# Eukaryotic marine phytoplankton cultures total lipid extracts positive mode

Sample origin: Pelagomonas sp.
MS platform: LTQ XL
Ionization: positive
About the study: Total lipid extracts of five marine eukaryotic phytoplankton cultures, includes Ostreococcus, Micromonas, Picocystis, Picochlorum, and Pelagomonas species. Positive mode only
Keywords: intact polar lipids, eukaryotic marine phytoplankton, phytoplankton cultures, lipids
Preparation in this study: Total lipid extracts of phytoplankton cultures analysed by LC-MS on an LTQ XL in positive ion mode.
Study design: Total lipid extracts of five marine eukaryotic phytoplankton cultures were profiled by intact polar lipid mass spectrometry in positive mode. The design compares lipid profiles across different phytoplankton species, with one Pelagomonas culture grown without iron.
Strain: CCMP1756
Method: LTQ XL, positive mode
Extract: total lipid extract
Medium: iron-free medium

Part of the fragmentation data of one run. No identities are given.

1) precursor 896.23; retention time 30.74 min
ProductMz Relative
293.237 3.8
385.249 8.3
695.527 100.0
696.506 44.7
697.488 86.3

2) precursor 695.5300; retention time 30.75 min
ProductMz Relative
197.121 13.9
201.124 21.5
220.241 15.7
223.139 29.3
227.130 19.8
229.187 10.6
283.159 24.0
293.267 28.6
306.085 11.3
317.227 11.0
331.298 12.7
341.211 10.3
343.230 12.2
345.420 11.3
365.347 13.1
383.318 18.2
385.317 100.0
417.443 10.1
437.343 10.1
441.281 12.7
467.398 19.9
479.153 14.3
509.997 10.4
531.471 20.0
555.448 11.0
585.626 17.3
597.549 15.5
600.263 16.8
602.929 13.6
603.709 36.2
621.555 33.7
622.753 12.4
626.508 11.2
639.470 34.5
677.523 22.1
678.645 11.3

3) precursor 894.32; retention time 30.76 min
ProductMz Relative
385.262 6.2
614.408 11.2
615.348 8.5
679.290 3.3
695.567 100.0
874.831 5.6
875.591 12.1
876.568 4.8

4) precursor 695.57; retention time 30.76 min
ProductMz Relative
201.138 24.0
203.139 19.7
209.028 14.5
220.992 31.3
251.066 18.3
291.222 13.5
307.135 14.4
345.244 16.5
358.314 13.3
367.350 29.8
383.365 13.6
385.346 100.0
439.102 15.4
441.338 17.7
448.950 12.7
469.554 21.8
477.726 12.4
497.683 24.0
503.711 16.3
507.660 21.0
517.628 32.6
521.557 22.5
531.276 21.2
537.168 17.4
571.424 13.1
585.559 24.3
587.520 14.8
597.337 15.9
603.426 60.0
611.623 21.3
615.440 14.1
621.604 40.1
626.545 23.1
639.551 32.2
653.438 14.0
677.662 16.9

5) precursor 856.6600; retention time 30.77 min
ProductMz Relative
529.395 3.2
823.578 100.0
824.623 37.2
825.690 11.2

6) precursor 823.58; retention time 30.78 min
ProductMz Relative
277.269 7.7
416.349 3.7
426.498 3.0
443.545 3.1
494.479 60.6
495.398 42.0
496.471 7.4
512.362 100.0
513.362 78.4
514.338 11.4
528.391 71.2
529.409 81.9
530.496 22.4
546.439 79.0
547.427 75.1
548.450 16.4
566.306 3.3
567.467 6.5
646.550 3.7
647.471 5.1

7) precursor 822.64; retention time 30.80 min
ProductMz Relative
277.219 10.3
494.411 62.3
495.460 12.7
512.374 100.0
513.372 23.2
528.413 83.3
529.483 30.0
546.391 97.5
547.517 25.9
553.436 3.9

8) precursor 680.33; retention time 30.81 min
ProductMz Relative
623.245 4.0
661.309 18.8
662.336 12.9
663.386 100.0

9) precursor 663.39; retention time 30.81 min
ProductMz Relative
392.321 3.2
431.215 3.2
460.357 4.6
549.821 12.8
551.187 69.7
554.271 5.2
606.603 26.4
607.409 100.0
644.569 6.4
645.468 3.8

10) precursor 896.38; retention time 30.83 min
ProductMz Relative
293.305 5.5
385.342 8.4
387.406 3.4
616.333 3.5
695.484 85.9
696.551 48.8
697.535 100.0
879.549 4.9

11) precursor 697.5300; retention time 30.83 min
ProductMz Relative
197.193 39.3
201.174 41.9
211.162 45.2
217.210 42.6
223.268 38.9
225.184 51.5
227.266 22.9
233.265 22.0
235.245 24.1
238.042 21.5
287.213 54.3
289.179 34.3
295.318 74.9
301.189 18.0
305.137 28.8
340.705 27.7
347.388 27.2
367.376 64.2
369.263 36.8
385.265 100.0
386.358 36.6
387.356 84.1
450.488 17.1
509.527 22.4
514.557 23.6
521.184 17.9
549.549 17.9
569.667 27.7
587.713 28.3
598.589 22.5
604.490 50.6
605.527 35.9
612.759 29.7
622.674 67.8
623.549 83.5
640.648 18.0

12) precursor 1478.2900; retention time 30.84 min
ProductMz Relative
727.622 18.4
761.150 17.7
912.325 11.6
957.334 12.7
1011.643 16.6
1056.272 44.0
1091.507 11.1
1156.935 13.1
1245.357 18.7
1270.643 14.4
1294.695 13.8
1299.827 14.9
1312.874 13.8
1336.353 11.9
1355.094 47.4
1362.409 13.7
1366.151 35.1
1407.829 29.3
1414.943 20.9
1418.648 20.9
1427.308 48.8
1431.653 23.0
1432.484 41.0
1433.569 18.8
1440.260 56.9
1441.243 39.4
1441.967 80.7
1443.742 100.0
1453.546 24.5
1455.592 16.1
1457.603 14.8
1458.416 74.8
1459.312 25.5
1460.383 54.3
1461.942 25.0
1463.838 11.3

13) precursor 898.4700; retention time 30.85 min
ProductMz Relative
599.568 6.3
601.532 3.1
697.520 100.0
698.547 57.2
699.501 16.9
879.659 8.1
880.716 6.9
881.707 5.6

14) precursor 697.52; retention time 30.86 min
ProductMz Relative
209.132 25.6
211.183 24.3
221.126 16.6
231.166 15.6
243.226 18.0
251.130 21.2
283.196 15.8
285.273 16.7
293.181 25.5
295.281 27.8
309.319 19.0
317.142 21.1
331.242 23.8
367.270 25.9
385.387 79.2
386.149 19.0
387.327 100.0
481.488 15.9
483.502 27.0
497.477 26.4
521.325 15.8
585.763 20.7
587.358 15.3
595.627 26.6
605.474 37.4
606.594 34.3
613.361 34.0
615.503 18.7
617.654 17.4
623.620 27.0
624.555 20.6
637.548 16.8
640.405 17.4
641.802 56.7
679.496 18.8
680.689 18.2

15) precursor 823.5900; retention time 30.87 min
ProductMz Relative
236.154 5.3
277.286 6.9
278.331 5.7
426.388 4.2
442.263 3.6
494.387 51.1
495.363 52.2
496.470 5.0
512.367 74.8
513.373 93.5
514.392 13.7
528.406 49.6
529.445 93.5
530.540 22.5
546.418 51.2
547.381 100.0
548.517 17.9
554.352 4.4
636.175 3.7
647.466 6.1

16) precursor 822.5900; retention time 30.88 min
ProductMz Relative
277.198 9.2
494.332 68.9
495.376 14.7
512.336 100.0
513.426 25.3
528.442 92.3
529.440 24.0
546.374 88.7
547.423 27.0
553.362 4.0
566.440 5.8
646.468 4.3

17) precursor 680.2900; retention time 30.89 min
ProductMz Relative
541.831 3.2
619.230 8.4
623.173 5.8
624.015 3.2
624.758 4.7
648.777 3.3
661.350 34.3
662.409 19.4
663.505 100.0

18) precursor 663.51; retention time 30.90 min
ProductMz Relative
545.949 3.5
549.604 11.2
551.165 50.4
606.518 44.7
607.441 100.0
644.821 3.0

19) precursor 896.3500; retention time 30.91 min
ProductMz Relative
293.356 4.5
385.443 6.2
616.398 5.0
695.494 82.9
696.517 54.9
697.511 100.0
793.538 3.1
877.634 3.6
878.744 3.3
879.618 4.9

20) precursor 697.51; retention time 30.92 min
ProductMz Relative
209.162 14.0
211.125 14.3
213.102 17.0
219.159 16.6
223.109 40.1
239.184 19.6
241.243 18.2
248.905 13.8
251.250 15.0
263.250 23.7
265.210 13.9
291.196 23.3
293.203 14.1
343.125 20.3
345.404 18.0
361.708 19.7
367.347 19.5
369.354 14.4
371.424 14.9
373.459 15.6
385.425 100.0
386.469 32.6
387.279 39.3
423.428 14.0
464.528 13.8
493.524 21.8
604.026 18.7
605.671 16.1
612.431 16.5
613.793 18.1
614.596 13.8
622.003 16.3
622.865 24.2
623.601 19.5
626.891 19.5
641.550 29.4

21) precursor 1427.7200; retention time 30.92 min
ProductMz Relative
429.223 8.5
587.578 9.4
676.595 8.2
747.686 10.5
754.081 9.1
816.233 10.6
854.704 10.3
860.509 14.3
902.622 8.6
938.739 9.3
1075.403 8.2
1145.617 8.0
1213.582 10.9
1216.597 12.6
1234.939 23.4
1244.706 8.4
1296.075 29.3
1310.388 12.4
1313.406 18.5
1335.308 40.8
1351.977 59.4
1359.768 44.0
1365.524 31.7
1366.542 9.4
1377.263 40.6
1380.162 16.7
1381.160 12.8
1382.368 29.3
1387.729 34.5
1391.836 8.9
1393.656 9.0
1399.309 33.3
1401.744 100.0
1404.711 38.8
1407.379 16.5
1408.135 52.6

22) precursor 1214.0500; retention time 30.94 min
ProductMz Relative
785.081 23.1
858.269 17.7
859.244 46.8
914.222 23.8
915.275 32.5
946.712 17.7
970.063 24.9
971.057 51.7
996.479 21.1
1026.823 40.1
1027.473 19.1
1075.613 24.0
1094.348 30.4
1101.319 28.6
1104.038 17.6
1114.485 18.1
1132.657 74.0
1138.660 23.5
1152.539 40.9
1163.438 44.8
1169.827 21.6
1170.612 58.7
1174.431 21.2
1175.785 34.5
1176.537 86.2
1177.976 63.9
1178.909 34.0
1179.920 82.2
1182.147 35.9
1188.107 47.8
1190.942 41.6
1191.580 67.6
1194.397 100.0
1195.329 55.3
1196.063 53.5
1197.601 29.3

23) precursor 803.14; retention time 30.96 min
ProductMz Relative
301.302 3.3
411.188 4.1
413.331 100.0
419.374 3.2
476.471 3.2
492.325 7.2
493.831 4.8
528.444 21.7
537.801 3.1
546.218 17.8
547.664 3.4
561.536 3.1
594.145 5.2
600.474 3.6
616.272 5.4
639.483 3.3
648.995 4.2
718.339 5.5
736.253 5.0
741.526 5.1
742.963 4.1
743.962 5.4
747.253 3.9
764.045 4.5
769.836 3.9
778.028 5.1
781.210 3.5
783.333 4.5
784.500 11.8
785.329 29.3
786.747 7.6
801.540 26.8

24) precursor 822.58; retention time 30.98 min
ProductMz Relative
236.238 3.2
277.287 6.9
425.496 3.1
494.366 77.4
495.379 12.0
512.393 95.6
513.417 23.2
528.434 96.0
529.517 29.3
546.441 100.0
547.464 30.3
553.508 4.7
554.464 3.1
566.480 4.7

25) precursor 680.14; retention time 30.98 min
ProductMz Relative
235.177 4.3
335.409 5.6
441.212 3.7
485.164 7.4
486.286 3.9
539.245 3.5
544.199 3.5
548.522 5.0
577.053 3.8
595.615 3.5
599.184 3.7
600.189 3.6
616.092 3.2
617.853 5.9
618.626 3.5
619.252 16.8
620.558 4.6
621.447 3.2
623.341 11.1
624.500 4.5
625.398 3.0
627.340 3.3
632.755 3.1
636.939 3.6
643.069 7.9
647.412 4.0
650.956 3.3
660.792 14.9
661.410 100.0
662.388 57.5
663.374 20.7

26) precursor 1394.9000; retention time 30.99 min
ProductMz Relative
843.263 8.1
860.445 8.6
894.856 12.3
951.882 7.5
978.479 9.2
1041.163 8.0
1042.408 8.6
1089.318 8.1
1138.638 8.9
1154.629 7.3
1161.442 9.0
1163.937 12.0
1180.960 9.3
1198.958 9.0
1199.742 9.3
1236.492 16.9
1245.314 7.3
1255.505 18.1
1301.995 18.9
1307.237 9.5
1315.612 9.0
1324.305 12.9
1330.071 8.9
1332.317 10.3
1339.241 41.0
1342.507 13.8
1350.592 33.7
1357.645 13.9
1359.922 23.7
1362.080 14.6
1363.917 73.8
1365.612 100.0
1367.276 12.7
1368.633 32.3
1370.333 29.4
1376.799 35.8

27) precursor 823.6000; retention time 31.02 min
ProductMz Relative
236.096 5.0
277.149 11.7
426.482 3.2
494.344 64.9
495.445 59.0
496.335 9.3
512.383 100.0
513.448 79.5
514.463 14.4
528.422 77.7
529.415 91.9
530.449 13.5
546.390 71.1
547.447 93.8
548.523 12.6
554.418 5.0
567.450 5.1
595.373 3.1
647.504 5.3
687.520 4.5

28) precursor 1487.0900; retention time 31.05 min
ProductMz Relative
629.404 10.1
687.407 13.1
788.261 10.2
961.511 14.0
962.611 9.3
1044.682 10.6
1142.893 9.2
1150.726 14.0
1173.434 11.1
1181.486 15.1
1292.694 14.9
1321.674 21.2
1337.141 9.4
1349.070 12.2
1355.223 17.8
1364.395 52.7
1366.447 9.4
1384.708 13.0
1391.237 36.4
1397.166 34.3
1424.562 41.7
1426.499 16.7
1439.352 58.3
1445.373 70.3
1449.577 16.9
1450.916 100.0
1458.176 9.8
1460.889 71.5
1461.725 18.4
1463.853 10.7
1466.617 18.0
1467.802 27.3
1468.745 21.3
1469.692 21.8
1475.599 10.7
1481.405 13.5

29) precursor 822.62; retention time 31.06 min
ProductMz Relative
236.002 3.5
277.162 11.3
416.180 3.2
425.390 3.1
442.324 4.0
494.332 61.5
495.377 14.8
512.366 100.0
513.375 23.3
528.412 92.1
529.397 23.9
546.460 92.9
547.429 30.1
553.494 3.6
566.470 4.3
646.569 3.0
647.579 3.3

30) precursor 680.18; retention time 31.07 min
ProductMz Relative
322.312 4.1
425.074 3.2
464.201 5.3
485.141 4.3
536.513 3.3
544.298 3.8
548.478 7.0
549.592 5.8
566.641 6.7
567.877 5.1
577.574 3.4
580.509 3.8
586.992 4.5
588.458 3.1
605.367 4.1
617.817 4.0
619.219 7.7
620.229 5.9
623.402 12.0
624.493 11.5
625.434 5.4
633.093 4.1
634.442 3.7
635.638 3.7
643.618 6.8
648.402 6.0
660.580 9.8
661.385 100.0
662.536 60.9
663.440 69.0
670.259 6.4

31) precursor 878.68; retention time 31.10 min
ProductMz Relative
282.975 3.8
575.508 12.8
576.458 7.4
577.570 100.0
578.544 49.9
579.556 39.1
580.624 6.8
603.576 41.3
604.563 20.2
605.581 16.3
606.641 3.1
617.545 7.4
679.409 22.7
773.491 10.2
774.477 77.3
775.556 23.8
818.398 16.2
819.471 3.7
859.607 22.5
860.805 17.4
861.503 27.2
862.355 3.4

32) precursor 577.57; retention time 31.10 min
ProductMz Relative
163.169 21.0
164.975 4.2
166.055 10.3
175.015 25.7
188.216 15.1
189.199 6.0
209.164 5.5
218.882 11.3
237.135 4.9
239.073 24.0
247.208 100.0
263.072 5.3
264.319 9.1
266.088 13.4
296.086 4.8
297.351 18.3
298.172 17.7
313.230 35.7
315.270 10.3
323.191 10.3
503.587 34.0

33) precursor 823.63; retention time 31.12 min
ProductMz Relative
236.148 3.9
277.144 7.3
278.248 6.8
332.344 3.9
494.386 44.8
495.396 55.5
496.438 8.6
512.355 67.7
513.396 88.5
514.496 14.3
528.439 45.2
529.421 79.1
530.353 16.4
546.463 43.8
547.461 100.0
548.429 20.3
553.367 5.5
554.498 4.5
567.335 3.9
713.748 3.2

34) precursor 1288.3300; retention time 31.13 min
ProductMz Relative
518.199 18.9
572.639 12.1
624.288 12.6
669.520 16.2
836.925 36.5
1015.637 15.3
1092.534 13.8
1093.303 22.9
1113.716 11.8
1124.698 13.0
1156.101 13.9
1179.336 12.9
1188.040 14.8
1208.871 15.6
1210.444 26.0
1219.896 25.6
1222.367 28.8
1223.100 19.9
1227.517 27.0
1231.109 27.6
1232.784 73.7
1234.970 27.8
1240.829 21.7
1242.355 100.0
1247.515 18.1
1248.493 41.0
1249.563 21.0
1254.018 64.8
1254.981 37.1
1256.745 76.6
1259.754 12.5
1260.932 92.6
1265.066 73.9
1267.383 52.0
1268.778 31.1
1269.667 37.3

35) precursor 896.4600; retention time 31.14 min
ProductMz Relative
293.310 3.4
385.367 4.5
599.498 3.9
695.514 74.5
696.564 58.7
697.591 100.0
877.768 5.3
878.671 4.5
879.681 7.6

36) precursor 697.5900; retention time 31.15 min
ProductMz Relative
195.163 12.8
201.012 10.8
202.777 8.2
206.065 10.9
207.033 11.6
209.146 14.5
211.145 10.6
213.224 11.6
223.105 12.7
226.871 17.7
235.182 15.5
247.242 15.5
265.294 14.9
291.285 11.3
331.315 8.6
367.349 15.0
368.308 11.8
369.445 11.2
383.230 13.9
385.322 100.0
386.295 34.2
387.358 31.2
462.320 9.4
481.297 9.8
507.428 10.5
520.277 8.6
521.807 11.3
529.372 11.4
599.705 11.3
604.529 15.6
613.717 8.7
615.338 11.5
619.592 8.9
623.196 11.8
626.414 14.2
679.699 20.8

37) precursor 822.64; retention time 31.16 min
ProductMz Relative
277.168 9.0
494.313 62.7
495.308 14.7
512.402 100.0
513.342 22.9
528.379 83.0
529.436 27.8
546.443 83.2
547.544 27.1
553.343 3.0
566.454 3.1
646.428 3.4

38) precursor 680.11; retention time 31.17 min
ProductMz Relative
322.352 4.6
335.268 3.6
435.394 7.7
485.120 8.0
486.015 3.2
548.393 11.9
549.358 6.9
564.389 3.7
567.261 7.8
568.340 6.2
573.369 3.0
603.402 4.3
605.419 8.5
606.403 3.6
616.331 3.2
618.251 5.7
619.138 16.4
620.261 4.4
621.336 3.6
623.296 16.5
624.462 12.8
625.639 4.9
634.296 7.4
635.278 3.8
637.310 4.2
641.434 3.2
643.100 6.9
643.911 5.4
647.450 3.3
649.226 4.5
660.678 10.7
661.479 100.0
662.448 38.4
663.304 29.7
667.335 3.1
678.459 4.0

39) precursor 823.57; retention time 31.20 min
ProductMz Relative
236.195 4.1
277.265 7.5
278.135 4.5
417.288 3.4
494.371 49.1
495.387 59.4
496.432 7.7
512.339 94.1
513.362 99.0
514.357 11.4
528.378 65.3
529.401 89.7
530.485 20.9
546.388 64.0
547.445 100.0
548.445 20.6
553.970 4.5
567.518 3.7
635.362 3.0
647.487 6.2
713.718 3.4
745.516 3.5
767.633 3.9

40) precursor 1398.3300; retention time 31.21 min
ProductMz Relative
897.555 19.2
989.211 12.6
1272.083 13.1
1292.498 24.8
1293.474 23.7
1302.088 22.8
1307.081 25.4
1308.925 12.4
1316.702 15.4
1322.690 16.1
1326.272 15.2
1332.392 11.0
1335.910 11.7
1339.449 41.8
1340.737 12.2
1342.505 30.9
1348.006 20.2
1351.950 17.0
1353.631 15.8
1354.439 41.0
1355.814 42.6
1360.422 16.0
1361.474 76.9
1364.227 61.0
1365.165 32.5
1367.411 37.2
1368.197 68.9
1369.348 12.5
1371.359 100.0
1371.981 63.3
1372.775 81.4
1375.498 14.1
1378.501 12.0
1379.671 18.8
1380.773 26.0
1381.695 14.8
